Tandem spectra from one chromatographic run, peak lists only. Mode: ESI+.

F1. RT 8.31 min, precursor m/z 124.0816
strong (>30%): 124.0821
medium (5-30%): 83.0554
weak (<5%): 78.0262 106.0655

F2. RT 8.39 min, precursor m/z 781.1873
strong (>30%): 781.1928
medium (5-30%): 223.0655 225.0421 226.0471 299.0658 300.0567 356.0667 371.1052 372.1024 373.1051 447.1152
weak (<5%): 268.0008 285.0072 286.0118 298.0873 301.0578 361.0251 431.0866 432.0834 446.1176 504.1141 506.1103

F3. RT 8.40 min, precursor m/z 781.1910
strong (>30%): 781.1895
medium (5-30%): 223.0616 299.0626 355.0695 371.1041 373.0997
weak (<5%): 224.0629 225.0430 226.0371 267.0004 285.0106 297.0810 300.0630 357.0648 359.0264 361.0279 372.1051 374.0906 430.0850 431.0892 445.1201 447.1187

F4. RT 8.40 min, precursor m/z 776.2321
strong (>30%): 225.0437 285.0110 299.0621 355.0687 371.1039
medium (5-30%): 149.0441 167.0535 223.0617 226.0424 267.0004 281.0521 283.0300 297.0823 300.0641 301.0603 359.0335 372.1049 373.1046 429.0934 445.1187 446.1226 503.1081

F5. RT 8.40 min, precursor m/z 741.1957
strong (>30%): 167.0524 225.0404 239.0929 299.0604 359.0277
medium (5-30%): 91.0547 149.0416 226.0449 240.0928 248.9915 267.0014 283.0335 285.0086 300.0617 301.0600 342.9973 344.9851 415.0334 416.0395 429.0932 503.1086 504.1066

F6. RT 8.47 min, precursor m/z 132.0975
strong (>30%): 86.0897 106.0083 132.0986
medium (5-30%): 97.0052 107.0070 109.0143 111.0172 113.0083 120.0216 121.0180

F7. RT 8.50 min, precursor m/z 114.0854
strong (>30%): 114.0863
medium (5-30%): 99.0019 108.0071
weak (<5%): 80.9197

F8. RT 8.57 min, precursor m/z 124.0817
strong (>30%): 124.0806
medium (5-30%): 79.0145
weak (<5%): 106.0654

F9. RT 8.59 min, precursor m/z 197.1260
strong (>30%): 197.1264
medium (5-30%): 110.0636 122.1049 123.0766 124.1045 141.1288 169.1284

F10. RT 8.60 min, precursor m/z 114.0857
strong (>30%): 114.0854
medium (5-30%): 99.9985 108.0076

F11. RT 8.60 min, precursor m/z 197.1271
strong (>30%): 197.1242
medium (5-30%): 83.0775 98.0518 105.0640 123.0778 127.0748 169.0746 179.1435

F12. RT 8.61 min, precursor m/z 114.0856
strong (>30%): 114.0858
medium (5-30%): 96.0345 100.0001 108.0042 110.9590

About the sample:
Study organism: Homo sapiens
Acquired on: maXis
Preparation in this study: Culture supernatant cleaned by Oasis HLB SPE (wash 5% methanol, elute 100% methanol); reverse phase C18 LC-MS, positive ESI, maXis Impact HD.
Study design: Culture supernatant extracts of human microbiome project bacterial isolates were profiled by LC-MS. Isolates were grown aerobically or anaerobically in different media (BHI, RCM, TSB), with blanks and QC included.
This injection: material: culture supernatant; medium: tryptic soy broth; method: C18 reverse phase, positive ESI, maXis Impact HD; setting: aerobic; extract: SPE, 100% methanol elution; strain: Acinetobacter radioresistens SK82
Title: HMP cultures full set
MassIVE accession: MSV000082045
